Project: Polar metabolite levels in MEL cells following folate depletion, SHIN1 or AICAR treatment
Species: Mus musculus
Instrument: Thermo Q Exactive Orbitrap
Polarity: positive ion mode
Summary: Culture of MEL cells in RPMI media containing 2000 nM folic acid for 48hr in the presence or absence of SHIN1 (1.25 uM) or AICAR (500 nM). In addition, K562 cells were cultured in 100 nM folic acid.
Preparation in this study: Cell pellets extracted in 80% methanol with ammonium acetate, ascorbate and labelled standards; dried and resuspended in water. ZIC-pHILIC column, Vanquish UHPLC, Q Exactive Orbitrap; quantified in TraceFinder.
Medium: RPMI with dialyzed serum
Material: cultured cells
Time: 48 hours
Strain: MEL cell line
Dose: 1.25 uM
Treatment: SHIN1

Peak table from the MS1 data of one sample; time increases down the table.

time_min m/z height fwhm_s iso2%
7.59 229.082 1.0e6 21 -
7.59 143.082 8.0e5 21 -
7.59 786.165 7.7e5 14 -
7.59 189.124 7.2e5 14 -
7.59 184.061 5.3e5 18 -
7.59 301.055 4.6e5 13 -
7.59 95.024 4.4e5 9 -
7.59 211.072 3.3e5 16 -
7.59 383.117 2.5e5 15 -
7.61 323.109 2.7e5 11 -
7.62 130.068 1.8e6 16 -
7.62 187.072 1.3e6 16 -
7.62 119.049 1.3e6 14 -
7.62 245.066 1.2e6 21 -
7.62 169.061 7.0e5 16 -
7.62 454.178 5.8e5 9 -
7.62 444.151 5.0e5 9 -
7.62 150.076 4.6e5 23 -
7.62 403.172 3.6e5 9 -
7.62 115.039 3.2e5 16 -
7.62 343.234 2.6e5 15 -
7.64 285.058 3.4e5 17 -
7.64 413.199 3.1e5 11 -
7.66 147.044 1.3e6 14 -
7.66 156.075 9.1e5 14 -
7.66 127.076 8.5e5 16 -
7.66 173.082 4.6e5 16 -
7.66 144.096 3.7e5 14 -
7.66 192.100 3.2e5 11 -
7.66 129.066 2.7e5 43 -
7.66 194.113 2.5e5 11 -
7.68 389.119 1.2e6 9 -
7.68 522.179 3.5e5 8 -
7.70 238.073 1.8e6 16 -
7.70 146.081 1.7e6 11 -
7.70 219.098 1.4e6 16 -
7.70 268.085 1.4e6 10 -
7.70 336.093 1.3e6 21 -
7.70 399.147 1.3e6 8 -
7.70 229.155 1.1e6 16 -
7.70 175.072 1.1e6 21 -
7.70 235.039 7.3e5 14 -
7.70 322.077 6.5e5 31 -
7.70 243.028 5.3e5 14 -
7.70 150.998 5.0e5 18 -
7.70 237.077 4.7e5 14 -
7.70 254.033 4.6e5 8 -
7.70 512.152 4.6e5 7 -
7.70 210.097 4.4e5 14 -
7.70 255.017 4.0e5 10 -
7.70 813.685 3.5e5 84 -
7.70 138.055 3.4e5 43 -
7.70 163.006 2.8e5 11 -
7.70 262.092 2.8e5 23 -
7.70 468.116 2.5e5 16 -
7.70 732.554 2.5e5 23 -
7.70 209.012 2.4e5 11 -
7.70 272.044 2.3e5 8 -
7.72 328.124 1.2e6 10 -
7.72 377.089 4.4e5 34 -
7.72 327.104 2.2e5 13 -
7.74 153.066 8.4e5 16 -
7.74 246.001 3.9e5 16 -
7.74 214.083 3.1e5 18 -
7.74 119.034 2.8e5 18 -
7.74 314.051 2.6e5 11 25
7.74 280.136 2.5e5 13 -
7.74 270.109 2.4e5 14 -
7.76 316.066 4.0e5 16 -
7.78 144.029 9.7e5 18 -
7.78 126.055 2.3e5 43 -
7.80 362.072 2.9e5 11 -
7.80 311.109 2.7e5 13 -
7.80 295.114 2.4e5 18 -
7.81 106.086 1.5e6 16 -
7.81 369.114 1.5e6 15 1
7.81 294.082 1.3e6 14 -
7.81 296.098 1.2e6 13 -
7.81 374.070 8.4e5 13 -
7.81 266.087 8.2e5 13 -
7.81 298.056 8.0e5 13 -
7.81 218.066 5.3e5 25 -
7.81 263.124 4.7e5 13 -
7.81 330.093 4.3e5 17 -
7.81 271.043 3.3e5 11 -
7.81 233.113 3.3e5 25 -
7.81 242.030 3.0e5 11 -
7.81 292.103 2.8e5 22 -
7.81 231.031 2.8e5 16 -
7.81 209.045 2.7e5 18 -
7.81 407.094 2.5e5 14 -
7.83 390.067 3.1e5 11 103
7.85 252.072 1.6e6 11 11
7.85 200.103 9.4e5 25 -
7.85 201.040 7.5e5 16 -
7.85 235.045 4.5e5 14 -
7.85 231.050 3.8e5 14 -
7.85 204.098 3.6e5 16 -
7.85 235.129 3.1e5 16 -
7.85 243.061 3.0e5 14 -
7.85 167.082 2.8e5 37 -
7.85 318.081 2.6e5 21 -
7.85 372.056 2.5e5 15 -
7.85 273.001 2.5e5 14 -
7.89 332.061 1.1e6 23 -
7.89 156.029 1.1e6 25 -
7.89 354.044 4.8e5 22 -
7.89 148.043 4.1e5 16 -
7.89 279.059 2.6e5 10 -
7.93 90.032 6.2e5 14 -
7.93 172.116 3.4e5 84 -
7.93 246.109 2.6e5 18 -
7.93 155.082 2.4e5 80 -
7.97 146.165 1.7e6 18 -
7.97 236.014 8.2e5 21 -
7.97 111.017 6.8e5 14 -
7.97 123.041 5.2e5 57 -
7.97 186.160 4.6e5 27 -
7.97 239.077 2.9e5 25 -
7.97 124.087 2.9e5 73 -
7.97 119.082 2.6e5 39 -
7.97 208.093 2.6e5 16 -
7.97 417.210 2.4e5 11 -
7.97 353.119 2.3e5 26 -
7.99 255.098 3.4e5 10 -
8.01 385.129 1.8e6 11 5
8.01 202.071 9.5e5 16 -
8.01 261.084 7.7e5 9 -
8.01 333.093 6.4e5 15 -
8.01 276.196 5.9e5 63 -
8.01 230.114 5.0e5 21 -
8.01 194.118 4.3e5 87 -
8.01 261.144 3.1e5 24 -
8.01 295.088 2.9e5 16 -
8.01 218.114 2.8e5 21 -
8.02 288.119 2.5e5 14 -
8.04 234.097 2.1e6 11 -
8.04 147.023 1.2e6 16 -
8.04 205.082 1.1e6 23 -
8.04 212.056 8.0e5 14 -
8.04 244.079 6.7e5 32 -
8.04 224.059 2.6e5 14 -
8.04 250.051 2.4e5 59 -
8.04 310.113 2.3e5 16 -
8.06 317.098 5.4e5 13 -
8.08 148.061 1.7e6 32 -
8.08 195.038 1.3e6 14 -
8.08 229.043 9.0e5 14 -
8.08 213.124 7.8e5 43 -
8.08 200.017 6.7e5 43 -
8.08 350.102 6.7e5 9 -
8.08 380.149 5.6e5 10 -
8.08 163.072 4.5e5 21 -
8.08 141.030 4.5e5 14 -
8.08 216.087 4.0e5 16 -
8.08 276.119 2.8e5 11 -
8.08 194.041 2.8e5 14 -
8.08 292.114 2.5e5 9 -
8.08 167.052 2.5e5 11 -
8.08 304.083 2.3e5 14 -
8.10 259.093 5.9e5 13 -
8.10 405.570 4.2e5 13 -
8.10 365.082 3.8e5 10 -
8.12 287.088 1.3e6 10 -
8.12 315.082 1.1e6 11 -
8.12 158.093 7.7e5 21 -
8.12 218.988 4.8e5 16 -
8.12 246.022 4.5e5 14 -
8.12 240.108 4.3e5 11 -
8.12 308.098 3.5e5 25 -
8.12 245.038 3.0e5 9 -
8.12 344.116 2.9e5 9 -
8.12 261.097 2.9e5 9 -
8.12 443.111 2.7e5 6 -
8.12 338.101 2.5e5 8 -
8.16 117.066 1.3e6 23 -
8.16 313.053 5.9e5 13 -
8.16 189.051 5.3e5 18 -
8.16 215.055 4.3e5 16 -
8.16 193.083 4.3e5 11 -
8.16 188.035 4.0e5 11 -
8.16 199.624 3.6e5 16 -
8.16 592.995 3.4e5 11 -
8.16 262.105 3.2e5 10 -
8.16 258.109 2.9e5 27 -
8.16 130.159 2.7e5 89 -
8.16 205.046 2.3e5 20 -
8.18 279.046 8.9e5 13 -
8.18 442.979 7.3e5 13 -
8.20 171.070 1.4e6 14 -
8.20 173.067 1.4e6 16 -
8.20 244.129 1.2e6 16 -
8.20 172.058 1.1e6 14 -
8.20 172.074 9.5e5 11 -
8.20 78.036 9.0e5 11 -
8.20 74.024 8.1e5 16 -
8.20 194.049 6.7e5 14 -
8.20 276.066 4.8e5 9 -
8.20 75.026 4.4e5 16 -
8.20 377.141 3.9e5 10 -
8.20 172.006 3.4e5 14 -
8.20 100.112 3.0e5 16 -
8.20 188.019 3.0e5 25 -
8.20 342.093 2.9e5 11 -
8.20 172.079 2.7e5 11 -
8.20 746.606 2.5e5 50 -
8.23 225.048 1.4e6 11 -
8.23 77.027 1.2e6 16 -
8.23 174.071 1.1e6 16 -
8.23 107.066 9.0e5 14 -
8.23 147.077 8.0e5 43 -
8.23 166.047 6.4e5 11 -
8.23 153.040 5.8e5 14 -
8.23 156.040 5.1e5 16 -
8.23 173.074 5.0e5 14 -
8.23 306.130 2.9e5 14 -
8.23 333.030 2.8e5 7 -
8.23 261.120 2.7e5 7 -
8.23 336.073 2.6e5 7 -
8.23 258.045 2.3e5 9 -
8.25 383.155 4.3e5 11 -
8.27 172.061 9.2e5 9 -
8.27 236.150 5.8e5 14 -
8.29 301.067 5.5e5 12 -
8.31 231.098 1.5e6 39 -
8.31 243.098 9.8e5 25 -
8.31 347.089 8.9e5 9 -
8.31 121.040 4.8e5 14 -
8.31 139.050 4.7e5 16 -
8.31 199.072 4.1e5 27 -
8.31 244.082 3.6e5 16 -
8.31 204.064 3.4e5 9 -
8.31 226.092 2.5e5 18 -
8.33 352.088 4.6e5 26 -
8.33 365.098 3.7e5 10 -
8.35 213.016 1.8e6 11 -
8.35 162.076 1.8e6 36 -
8.35 232.082 1.7e6 23 -
8.35 150.076 9.4e5 23 -
8.35 164.995 8.7e5 11 -
8.35 216.051 7.3e5 11 -
8.35 292.066 6.2e5 18 -
8.35 321.093 5.6e5 12 16
8.35 174.076 5.1e5 27 -
8.35 384.150 4.3e5 12 -
8.35 230.042 4.1e5 11 -
8.35 291.119 3.9e5 35 -
8.35 271.056 3.8e5 11 -
8.35 168.077 3.5e5 18 -
8.35 212.084 3.4e5 36 -
8.35 256.045 3.2e5 14 -
8.35 260.077 2.7e5 36 -
8.35 212.104 2.6e5 34 -
8.35 116.034 2.6e5 27 -
8.35 234.998 2.5e5 11 -
8.37 296.098 1.7e6 16 -
8.39 243.061 1.2e6 16 -
8.39 177.088 1.1e6 16 -
8.39 88.039 7.4e5 14 -
8.39 189.037 6.8e5 11 -
8.39 311.029 6.3e5 15 -
8.39 458.131 5.8e5 9 -
8.39 171.040 4.2e5 25 -
8.39 335.109 2.6e5 19 -
8.39 272.088 2.3e5 19 -
8.42 119.034 1.5e6 11 -
8.42 269.040 1.1e6 9 -
8.42 137.045 1.0e6 9 -
8.42 173.021 4.6e5 9 -
8.42 455.047 3.4e5 11 -
8.42 235.030 3.1e5 16 -
8.42 336.077 3.1e5 14 -
8.42 227.103 3.0e5 27 -
8.42 271.093 2.9e5 38 -
8.42 91.039 2.4e5 9 -
8.42 104.111 2.4e5 14 -
8.44 431.089 7.8e5 9 -
8.44 450.092 5.1e5 9 -
8.44 315.038 2.6e5 15 -
8.46 332.065 1.6e6 13 -
8.46 281.068 1.5e6 15 -
8.46 236.077 8.9e5 20 -
8.46 297.027 8.8e5 14 -
8.46 278.087 8.8e5 22 -
8.46 143.045 8.4e5 14 -
8.46 337.020 8.1e5 15 -
8.46 214.071 8.1e5 14 -
8.46 297.040 7.6e5 12 -
8.46 442.117 7.4e5 13 -
8.46 250.092 6.9e5 48 -
8.46 259.006 6.3e5 8 -
8.46 248.077 6.3e5 27 -
8.46 447.067 5.7e5 10 -
8.46 235.063 5.0e5 23 -
8.46 122.027 4.5e5 14 -
8.46 268.066 4.3e5 15 -
8.46 338.108 4.1e5 17 -
8.46 390.096 4.1e5 9 -
8.46 132.102 4.1e5 43 -
8.46 301.103 3.9e5 16 -
8.46 334.983 3.5e5 10 -
8.46 463.032 3.5e5 10 -
8.46 250.056 3.4e5 12 -
8.46 441.121 3.3e5 11 -
8.46 230.066 3.3e5 46 -
8.46 458.077 3.3e5 10 -
8.46 373.088 3.3e5 15 -
8.46 382.115 2.9e5 12 -
8.46 174.088 2.5e5 55 -
8.46 139.119 2.5e5 30 -
8.46 303.082 2.5e5 25 -
8.46 128.071 2.3e5 82 -
8.46 129.036 2.2e5 11 -
8.48 293.098 7.4e5 17 -
8.48 349.077 4.8e5 15 -
8.48 263.057 4.1e5 15 -
8.48 352.056 2.5e5 16 -
8.48 410.042 2.4e5 17 -
8.50 302.053 1.3e6 18 -
8.50 130.050 1.2e6 27 -
8.50 351.104 9.8e5 14 -
8.50 190.071 9.6e5 16 -
8.50 257.077 9.5e5 15 -
8.50 495.140 7.7e5 17 -
8.50 208.082 6.7e5 25 -
8.50 260.161 6.3e5 14 -
8.50 273.072 6.2e5 12 -
8.50 218.048 5.6e5 11 -
8.50 200.056 4.9e5 25 -
8.50 215.067 4.4e5 23 -
8.50 181.009 4.3e5 20 -
8.50 263.087 3.9e5 23 -
8.50 400.126 3.9e5 16 -
8.50 280.072 3.8e5 14 -
8.50 282.119 3.1e5 14 -
8.50 288.072 3.1e5 15 -
8.50 319.077 3.1e5 17 -
8.50 142.050 2.8e5 25 -
8.50 318.027 2.8e5 17 -
8.50 392.119 2.5e5 23 -
8.50 300.071 2.3e5 19 -
8.52 319.023 1.2e6 17 4
8.52 446.077 2.3e5 14 -
8.54 201.016 2.0e6 11 -
8.54 325.032 6.1e5 9 -
8.54 194.066 5.0e5 16 -
8.54 372.141 4.5e5 15 -
8.54 144.982 4.5e5 25 -
8.54 222.998 3.8e5 11 -
8.54 330.130 3.6e5 15 -
8.57 338.342 2.1e6 24 -
8.57 407.094 1.7e6 10 -
8.57 201.051 1.2e6 11 -
8.57 245.066 8.7e5 23 -
8.57 298.077 8.4e5 11 -
8.57 172.024 6.4e5 25 -
8.57 284.077 6.3e5 15 -
8.57 574.095 6.2e5 14 -
8.57 128.034 5.9e5 41 -
8.57 261.072 5.6e5 14 -
8.57 321.101 5.4e5 19 -
8.57 247.140 5.4e5 16 -
8.57 348.140 4.5e5 12 -
8.57 212.106 4.5e5 30 -
8.57 398.093 4.2e5 18 -
8.57 218.066 4.1e5 20 -
8.57 268.103 4.0e5 24 -
8.57 302.087 3.7e5 20 -
8.57 140.034 3.7e5 11 -
8.57 219.089 3.6e5 11 -
8.57 316.066 3.6e5 8 -
8.57 355.075 3.4e5 10 -
8.57 372.056 3.2e5 8 -
8.57 291.082 3.2e5 25 -
8.57 219.108 3.0e5 9 -
8.57 274.056 3.0e5 13 -
8.57 339.140 3.0e5 10 -
8.57 324.093 3.0e5 20 -
8.57 283.050 2.8e5 6 -
8.57 287.045 2.8e5 5 -
8.57 161.056 2.7e5 25 -
8.57 442.060 2.6e5 5 -
8.57 263.076 2.6e5 9 -
8.57 305.036 2.5e5 11 -
8.57 304.114 2.5e5 25 -
8.57 358.054 2.5e5 9 -
8.57 412.049 2.2e5 11 -
8.59 334.077 1.7e6 23 -
8.59 338.051 1.6e6 7 -
8.59 340.048 1.2e6 7 -
8.59 336.054 9.0e5 7 -
8.59 342.080 8.5e5 10 -
8.59 444.057 7.4e5 7 -
8.59 446.054 7.3e5 7 -
8.59 319.114 6.0e5 17 -
8.59 363.121 5.8e5 8 -
8.59 285.047 5.7e5 7 -
8.59 308.091 5.6e5 18 -
8.59 342.044 5.3e5 8 -
8.59 448.051 4.7e5 7 -
